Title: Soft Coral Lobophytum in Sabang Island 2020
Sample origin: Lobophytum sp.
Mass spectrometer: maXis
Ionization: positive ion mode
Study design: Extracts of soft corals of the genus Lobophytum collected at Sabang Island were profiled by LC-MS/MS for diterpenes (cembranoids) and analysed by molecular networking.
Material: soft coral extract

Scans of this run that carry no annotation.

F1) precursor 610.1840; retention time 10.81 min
73.0109/9, 147.0400/7, 149.0197/13, 167.0319/10, 221.0660/21, 239.0783/31, 240.0791/8, 266.9845/11, 281.0369/15, 284.9956/34, 299.0493/32, 300.0503/9, 355.0600/100, 356.0602/37, 357.0581/20, 400.9760/11, 415.0288/11, 418.9892/14

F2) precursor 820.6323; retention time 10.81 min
348.1312/1, 753.5491/3, 754.5578/1, 817.5992/1, 818.5901/1, 820.6313/100

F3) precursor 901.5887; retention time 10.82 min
531.2375/21, 559.2313/9, 563.2676/12, 564.2621/9, 565.2496/17, 591.2587/100, 592.2616/60, 607.2535/20, 608.2567/9, 609.2353/10, 623.2900/26, 624.2679/15, 625.2736/20, 628.2413/17, 629.2196/11, 869.5641/14, 870.5573/9, 901.5916/28

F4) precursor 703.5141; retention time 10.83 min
286.1301/1, 304.1400/1, 322.1519/1, 350.1508/1, 461.2451/1, 479.2578/4, 480.2593/1, 591.3860/17, 592.3898/5, 593.3911/1, 703.5140/100

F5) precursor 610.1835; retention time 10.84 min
73.0107/8, 147.0397/8, 149.0194/13, 167.0323/13, 221.0661/21, 239.0777/35, 266.9839/14, 281.0365/15, 284.9958/35, 285.9961/9, 299.0489/34, 300.0493/10, 355.0597/100, 356.0606/35, 357.0587/19, 400.9767/10, 415.0286/10, 418.9895/14

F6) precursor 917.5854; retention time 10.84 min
547.2328/2, 551.2637/100, 552.2693/60, 553.2762/16, 554.2758/3, 579.2552/5, 607.2569/6, 638.2716/5, 639.2812/50, 640.2844/22, 641.2885/5, 830.5739/14, 831.5791/8, 885.5611/3, 886.5634/2, 917.5860/63

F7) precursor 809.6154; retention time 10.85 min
527.3528/1, 809.6152/100

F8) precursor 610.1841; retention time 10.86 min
147.0403/12, 149.0192/19, 167.0322/18, 221.0657/25, 239.0779/42, 240.0783/10, 266.9839/21, 281.0370/18, 284.9959/45, 285.9960/12, 299.0484/45, 300.0499/14, 355.0598/100, 356.0604/38, 357.0586/20, 400.9761/12, 415.0298/10, 418.9891/13

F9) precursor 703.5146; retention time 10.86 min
286.1300/1, 322.1523/1, 350.1501/1, 434.2847/1, 447.2410/1, 461.2446/1, 462.2834/1, 479.2568/4, 480.2603/1, 591.3856/15, 592.3890/6, 593.3932/1, 647.4541/1, 701.5516/1, 703.5137/100

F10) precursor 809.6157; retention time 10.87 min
527.3537/1, 809.6157/100

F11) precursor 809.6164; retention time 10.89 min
527.3504/1, 809.6152/100

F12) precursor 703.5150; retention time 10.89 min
226.9346/1, 367.1288/1, 479.2576/4, 480.2596/2, 481.2633/1, 591.3875/17, 592.3881/5, 593.3965/1, 647.4489/1, 700.5253/1, 701.5698/1, 703.5142/100

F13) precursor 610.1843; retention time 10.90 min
147.0398/19, 149.0206/23, 167.0316/18, 221.0676/30, 222.0656/12, 239.0776/50, 266.9832/17, 281.0402/14, 284.9964/35, 299.0476/39, 329.2362/15, 355.0586/100, 356.0609/46, 357.0561/35, 357.2159/11, 415.0279/10, 418.9907/17, 607.4597/15

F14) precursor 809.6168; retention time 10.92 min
123.0885/1, 226.9409/1, 263.1119/1, 299.1098/1, 341.2996/1, 527.3552/2, 553.3309/1, 555.2220/1, 583.2595/1, 639.5005/1, 669.5538/1, 670.5467/1, 741.5505/1, 753.5796/1, 806.6279/1, 807.6061/1, 807.6694/1, 809.6158/100

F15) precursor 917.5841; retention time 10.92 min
503.2390/9, 521.2522/5, 552.2752/14, 565.2463/12, 566.2480/6, 579.2598/34, 580.2639/17, 606.2468/9, 607.2552/29, 608.2586/10, 639.2823/77, 640.2841/32, 641.2865/7, 799.5570/9, 885.5568/47, 886.5622/28, 887.5659/10, 917.5842/100

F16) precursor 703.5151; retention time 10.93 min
90.9442/2, 158.9413/2, 309.2069/2, 351.1835/2, 416.2503/3, 447.2448/5, 479.2604/5, 495.2601/11, 551.3256/16, 591.3832/18, 592.3949/5, 593.3901/3, 607.3915/12, 639.4977/3, 663.4623/7, 700.5638/3, 701.5745/36, 703.5142/100

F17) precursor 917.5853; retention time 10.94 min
503.2402/9, 521.2519/8, 552.2714/14, 565.2433/13, 579.2593/40, 580.2634/20, 606.2476/10, 607.2555/28, 608.2576/11, 639.2819/71, 640.2862/30, 641.2863/7, 799.5561/10, 800.5580/6, 885.5584/47, 886.5621/29, 887.5632/9, 917.5850/100

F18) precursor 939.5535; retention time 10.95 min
555.1874/12, 556.1876/6, 574.2431/6, 601.2299/100, 602.2325/46, 603.2303/25, 604.2346/6, 628.2161/9, 629.2247/37, 630.2283/17, 631.2269/8, 660.2421/18, 661.2492/12, 662.2494/9, 879.5311/13, 880.5388/8, 881.5318/4, 939.5538/11

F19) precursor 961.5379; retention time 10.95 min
525.2107/3, 579.2205/54, 580.2230/22, 581.2228/16, 582.2220/4, 623.2112/100, 624.2157/51, 625.2131/28, 626.2149/6, 651.2081/73, 652.2097/41, 653.2083/19, 654.2137/5, 682.2269/80, 683.2307/51, 684.2277/21, 685.2324/5, 961.5366/14

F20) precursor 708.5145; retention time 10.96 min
439.1965/13, 440.2017/5, 495.2626/72, 496.2667/26, 497.2622/4, 551.3273/100, 552.3301/39, 553.3325/8, 607.3910/97, 608.3928/44, 609.3961/7, 639.4866/2, 663.4548/82, 664.4567/40, 665.4626/10, 705.5225/5, 705.5609/4, 708.5117/4

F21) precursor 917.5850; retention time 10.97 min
503.2407/10, 521.2531/10, 552.2714/16, 565.2441/18, 579.2595/53, 580.2628/27, 581.2678/7, 606.2466/9, 607.2549/30, 608.2573/12, 639.2816/84, 640.2853/36, 641.2885/7, 799.5550/9, 885.5589/40, 886.5609/28, 887.5651/8, 917.5845/100

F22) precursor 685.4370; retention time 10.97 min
685.4370/100

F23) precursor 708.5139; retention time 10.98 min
383.1310/2, 439.1975/15, 440.2006/4, 495.2623/75, 496.2656/26, 497.2691/4, 551.3269/100, 552.3306/37, 553.3322/7, 607.3907/97, 608.3938/39, 609.3972/9, 663.4541/78, 664.4584/37, 665.4606/10

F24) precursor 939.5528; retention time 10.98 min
543.2223/10, 544.2274/6, 555.1833/6, 556.1907/5, 574.2430/8, 601.2291/100, 602.2328/43, 603.2320/22, 604.2300/6, 629.2264/35, 630.2285/19, 631.2256/9, 660.2416/19, 661.2468/16, 662.2530/10, 879.5344/8, 880.5331/6, 939.5557/10

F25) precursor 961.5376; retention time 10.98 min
547.1924/3, 579.2217/56, 580.2212/24, 581.2191/10, 582.2299/6, 623.2119/100, 624.2165/54, 625.2170/26, 626.2197/7, 651.2070/50, 652.2094/26, 653.2151/15, 654.2070/4, 682.2250/81, 683.2293/48, 684.2267/25, 685.2275/5, 961.5386/9

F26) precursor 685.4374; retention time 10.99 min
685.4370/100

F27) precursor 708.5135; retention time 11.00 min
439.1976/15, 440.2018/4, 495.2629/84, 496.2662/25, 497.2687/4, 551.3265/100, 552.3300/39, 553.3333/7, 607.3912/97, 608.3948/39, 609.3970/9, 663.4547/80, 664.4584/39, 665.4609/9, 708.5117/2

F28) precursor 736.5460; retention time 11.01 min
74.0606/100, 75.0656/6, 416.3058/17, 417.3083/6, 449.2569/9, 480.3093/15, 481.3115/6, 495.2641/6, 551.3212/5, 607.3881/10, 608.3948/4, 663.4741/4, 669.5453/49, 670.5464/26, 672.5536/16, 673.5539/7, 674.5590/4, 736.5543/80

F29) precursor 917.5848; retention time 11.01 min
480.2589/9, 503.2383/10, 521.2540/10, 552.2704/16, 553.2693/9, 565.2431/12, 579.2592/41, 580.2605/14, 593.2372/12, 607.2485/21, 639.2775/58, 640.2809/24, 643.2735/19, 685.4327/45, 686.4387/18, 885.5561/24, 886.5587/21, 917.5864/100

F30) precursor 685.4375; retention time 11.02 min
685.4372/100

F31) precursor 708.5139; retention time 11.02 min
439.1969/16, 440.2021/4, 495.2620/85, 496.2658/26, 497.2683/5, 551.3265/100, 552.3305/36, 553.3327/7, 607.3904/92, 608.3946/40, 609.3983/8, 663.4540/70, 664.4578/34, 665.4589/8

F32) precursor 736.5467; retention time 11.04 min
74.0602/49, 416.3095/19, 417.3108/7, 449.2557/7, 454.2894/8, 465.2801/4, 480.3101/22, 481.3115/8, 597.4793/5, 614.5472/5, 669.5422/60, 670.5457/23, 671.5450/5, 672.5513/31, 673.5569/8, 733.5428/4, 734.5408/4, 736.5543/100

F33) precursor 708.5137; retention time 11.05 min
439.1983/15, 440.1982/4, 495.2621/82, 496.2668/30, 497.2671/5, 551.3265/100, 552.3289/39, 553.3327/6, 607.3900/93, 608.3940/37, 609.3975/8, 637.4824/9, 638.4839/4, 639.4912/3, 663.4539/66, 664.4590/36, 665.4615/9, 708.5150/2

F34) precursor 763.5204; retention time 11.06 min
99.0585/3, 101.0393/100, 102.0961/20, 103.1007/4, 158.9408/12, 226.9340/13, 559.5135/5, 560.5253/6, 568.5314/4, 593.5075/3, 637.4754/5, 639.5029/8, 695.5543/5, 760.5848/4, 761.5938/10

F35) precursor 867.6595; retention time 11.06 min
158.9405/1, 585.3990/1, 591.2573/2, 592.2618/1, 865.6414/1, 867.6588/100

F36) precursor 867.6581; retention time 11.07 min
585.3935/1, 591.2616/2, 592.2631/1, 799.5833/1, 865.6205/1, 867.6586/100

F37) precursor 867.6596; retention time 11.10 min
158.9395/1, 226.9333/1, 559.5151/1, 563.4467/1, 585.3965/1, 799.5652/1, 800.5793/1, 801.5966/1, 867.6592/100

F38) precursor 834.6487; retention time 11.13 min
834.6484/100

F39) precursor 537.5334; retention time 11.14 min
281.2818/13, 282.2650/100, 283.2697/20, 284.2745/2, 299.2940/27, 300.2949/5, 537.5363/3

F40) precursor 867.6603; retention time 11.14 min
591.2596/2, 865.6406/2, 867.6593/100

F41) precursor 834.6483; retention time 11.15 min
404.3462/1, 834.6483/100

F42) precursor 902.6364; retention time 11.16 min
834.6484/100, 835.6525/52, 836.6511/18, 837.6573/2, 856.6290/5, 857.6328/2

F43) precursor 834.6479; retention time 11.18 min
834.6485/100

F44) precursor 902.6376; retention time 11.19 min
628.2389/3, 834.6475/100, 835.6534/61, 836.6533/17, 837.6556/5, 899.6784/4, 900.6841/3

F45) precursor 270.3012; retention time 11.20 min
83.0501/2, 102.0969/5, 111.0895/3, 114.1027/2, 147.0912/2, 184.1838/2, 186.2005/24, 226.2361/11, 268.2505/3, 270.3010/100

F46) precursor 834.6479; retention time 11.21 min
226.9328/1, 496.3225/1, 565.4585/1, 832.5949/1, 834.6469/100

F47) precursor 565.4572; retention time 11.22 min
123.0510/2, 149.1064/4, 158.9426/5, 177.0698/2, 205.0650/2, 207.0832/3, 217.0638/2, 226.9310/6, 264.2549/4, 282.2656/5, 309.2053/6, 310.2923/5, 311.2207/7, 312.2320/2, 339.1823/3, 563.3751/6, 563.4505/9, 565.4572/100

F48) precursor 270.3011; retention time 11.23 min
102.0974/4, 134.9746/2, 145.0757/2, 184.1828/3, 186.1999/41, 187.2072/3, 204.0435/2, 226.2354/18, 227.2388/5, 268.2431/2, 270.3004/100

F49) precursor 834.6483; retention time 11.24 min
135.0559/1, 158.9356/1, 226.9373/1, 296.9803/1, 351.2190/1, 563.4647/1, 564.4516/1, 565.4590/1, 777.4907/1, 789.4869/1, 831.6049/1, 832.4877/1, 832.6183/2, 834.6469/100

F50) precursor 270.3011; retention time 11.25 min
85.0681/3, 107.0551/3, 114.0958/3, 184.1850/7, 186.1996/33, 187.2017/5, 204.0402/4, 226.2358/10, 227.2350/3, 254.2304/2, 268.2460/4, 270.3008/100

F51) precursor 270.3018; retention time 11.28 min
69.0339/3, 102.0972/3, 114.0963/2, 125.0691/2, 132.9586/2, 143.0679/2, 186.2001/33, 187.2046/3, 226.2337/10, 254.2314/2, 270.3012/100

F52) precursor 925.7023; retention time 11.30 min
567.1968/2, 583.2076/3, 585.2083/3, 625.2216/16, 626.2268/20, 627.2200/27, 628.2245/11, 643.2336/14, 644.2348/20, 645.2318/21, 646.2313/7, 904.5304/3, 905.5250/2, 921.6965/8, 922.5369/7, 922.7041/3, 923.5381/6, 925.7001/100

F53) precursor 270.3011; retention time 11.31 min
83.0531/3, 100.0819/3, 102.0959/6, 131.0304/3, 184.1852/5, 185.1882/2, 186.2007/35, 187.2020/3, 204.0461/3, 226.2358/20, 227.2394/2, 230.1238/2, 254.2309/2, 268.2437/2, 270.3009/100

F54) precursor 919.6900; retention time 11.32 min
565.1994/2, 583.2047/4, 593.1932/6, 625.2205/96, 626.2241/28, 627.2204/28, 628.2240/7, 642.2245/9, 643.2314/47, 644.2343/18, 645.2342/12, 646.2356/3, 903.5219/10, 904.5291/7, 905.5326/5, 906.5231/2, 917.6404/6, 919.6907/100

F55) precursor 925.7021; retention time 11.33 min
594.2043/6, 595.1953/5, 625.2203/47, 626.2234/63, 627.2200/80, 628.2205/24, 629.2243/5, 643.2298/24, 644.2355/32, 645.2296/29, 646.2330/8, 904.5248/12, 905.5178/12, 906.5346/7, 921.6954/6, 922.5381/11, 923.5466/5, 925.7018/100

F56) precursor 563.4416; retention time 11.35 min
119.0562/4, 135.0885/2, 145.0732/2, 147.0909/1, 158.9402/3, 159.0926/3, 163.0920/1, 175.0908/2, 226.9343/3, 267.1981/1, 299.2973/2, 307.1902/11, 308.1967/3, 559.5106/2, 560.5193/24, 561.3926/2, 561.5236/6, 563.4417/100

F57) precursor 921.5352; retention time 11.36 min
567.1998/4, 583.2043/4, 584.2139/4, 593.1938/7, 595.1959/4, 625.2218/100, 626.2253/38, 627.2177/33, 628.2241/9, 642.2241/9, 643.2315/39, 644.2352/19, 645.2281/17, 646.2335/6, 903.5231/10, 904.5315/6, 919.6922/17, 921.5391/8

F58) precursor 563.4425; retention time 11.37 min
90.9435/2, 119.0569/2, 133.0754/1, 145.0764/2, 147.0909/1, 158.9386/3, 173.1113/2, 191.0452/2, 211.1302/1, 226.9325/3, 282.2659/2, 307.1872/3, 309.2037/2, 560.5188/16, 561.3528/2, 561.3936/3, 561.5197/6, 563.4406/100

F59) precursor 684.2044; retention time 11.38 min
149.0195/22, 167.0315/15, 207.0128/15, 221.0662/24, 225.0246/31, 239.0777/46, 299.0491/22, 341.0076/34, 342.0073/15, 355.0591/61, 356.0585/18, 357.0550/15, 359.0188/100, 360.0184/36, 361.0186/17, 429.0822/68, 430.0830/23, 431.0782/16

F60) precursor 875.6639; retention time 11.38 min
226.9337/1, 336.0057/1, 339.1865/1, 563.4415/1, 571.2497/1, 603.2834/1, 623.4049/2, 624.3945/1, 811.4635/8, 812.4678/3, 872.6096/6, 873.1304/1, 873.6155/3, 875.6642/100

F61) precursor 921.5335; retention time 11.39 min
591.2593/9, 593.1848/8, 625.2209/100, 626.2264/50, 627.2177/31, 628.2184/14, 642.2242/10, 643.2342/43, 644.2376/23, 645.2303/17, 646.2332/7, 677.3039/8, 904.5277/11, 917.6329/6, 918.6229/7, 919.5613/9, 919.6918/71, 921.5413/10

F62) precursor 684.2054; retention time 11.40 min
149.0200/23, 167.0324/17, 221.0666/24, 225.0260/38, 239.0783/38, 240.0797/13, 284.9965/19, 299.0491/23, 341.0081/41, 342.0085/12, 355.0603/61, 356.0597/19, 359.0196/100, 360.0182/30, 361.0172/18, 429.0822/69, 430.0817/26, 431.0810/14

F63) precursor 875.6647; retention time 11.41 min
64.9429/2, 90.9435/2, 104.0766/2, 309.2638/1, 339.1807/2, 362.9143/2, 571.2650/2, 603.2810/1, 623.4051/4, 624.4090/2, 739.5995/1, 811.4695/24, 812.4692/10, 872.6121/8, 872.7117/2, 873.1299/3, 873.6144/8, 875.6643/100

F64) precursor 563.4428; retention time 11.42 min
90.9447/8, 158.9407/23, 169.0790/5, 191.0104/5, 226.9326/20, 249.0898/5, 282.2666/6, 299.2966/5, 307.1024/5, 307.1861/5, 351.0934/4, 560.1376/9, 560.3851/8, 560.5166/100, 561.3955/20, 561.5212/20, 563.4410/64

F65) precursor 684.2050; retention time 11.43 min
147.0403/13, 149.0201/24, 167.0321/20, 221.0665/24, 225.0248/34, 239.0780/33, 284.9952/17, 299.0491/29, 341.0085/34, 342.0099/12, 355.0603/50, 356.0621/19, 359.0193/100, 360.0197/26, 361.0166/16, 429.0824/57, 430.0831/25, 431.0833/11

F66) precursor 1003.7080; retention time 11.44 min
339.1818/11, 340.1851/4, 431.2517/8, 747.4629/100, 748.4637/51, 749.4702/13, 750.4775/4, 1003.7070/31

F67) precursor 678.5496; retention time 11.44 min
136.0466/1, 206.1333/1, 331.2541/5, 358.2987/13, 359.0191/2, 359.3000/2, 360.3173/2, 422.2985/35, 423.3037/7, 424.3022/2, 614.5484/28, 615.5502/11, 616.5557/3, 675.5285/2, 675.5923/2, 676.5235/1, 676.5914/3, 678.5482/100

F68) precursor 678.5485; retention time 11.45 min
136.0488/2, 150.0634/2, 220.1486/1, 226.9338/1, 331.2524/2, 358.2982/17, 359.3024/3, 360.3175/2, 422.3002/31, 423.3030/8, 424.3011/3, 614.5469/28, 615.5506/11, 616.5605/2, 675.5292/1, 675.5847/2, 676.5508/2, 678.5488/100

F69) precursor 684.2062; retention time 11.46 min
149.0191/24, 167.0329/26, 225.0259/58, 239.0784/42, 284.9998/30, 299.0485/35, 341.0090/68, 355.0597/58, 359.0199/100, 360.0210/46, 361.0193/24, 424.3032/27, 429.0835/68, 431.0792/33, 616.5579/24, 680.5552/72, 681.5516/99, 682.5587/33

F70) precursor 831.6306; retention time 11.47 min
158.9395/1, 226.9352/3, 265.0573/1, 267.0706/1, 309.2717/2, 399.1848/1, 559.5153/2, 563.4529/1, 607.3455/1, 719.4725/4, 720.5115/1, 759.6256/1, 760.6130/1, 829.1505/1, 829.6246/1, 829.6825/1, 831.6320/100

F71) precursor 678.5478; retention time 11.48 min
136.0476/3, 150.0658/2, 178.0983/1, 220.1487/2, 358.2984/15, 359.3028/4, 360.3156/3, 422.3002/43, 423.3043/12, 424.3007/3, 614.5486/30, 615.5518/11, 616.5560/2, 663.5295/1, 678.5471/100

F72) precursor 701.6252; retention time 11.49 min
64.9410/3, 90.9449/3, 108.0174/32, 158.9397/3, 226.9331/9, 336.3159/100, 337.3186/20, 338.3261/4, 382.3070/11, 400.3167/85, 401.3183/19, 402.3181/12, 592.5647/3, 634.5760/11, 635.5698/3, 698.6063/3, 699.4795/3, 699.6143/3

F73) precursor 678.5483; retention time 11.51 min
136.0459/2, 150.0631/2, 220.1493/1, 331.2562/1, 358.2989/16, 359.3016/5, 360.3154/2, 376.3109/1, 422.3000/39, 423.3030/12, 424.3018/3, 614.5497/30, 615.5509/13, 616.5535/3, 663.5283/1, 678.5473/100

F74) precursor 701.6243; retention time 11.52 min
97.0705/2, 108.0176/35, 119.0585/2, 226.9340/11, 293.2700/5, 318.3002/3, 336.3154/100, 337.3209/20, 338.3276/4, 382.3058/8, 400.3160/80, 401.3204/14, 402.3195/3, 403.3167/3, 633.4866/3, 634.5775/4, 656.5506/2, 699.5649/3
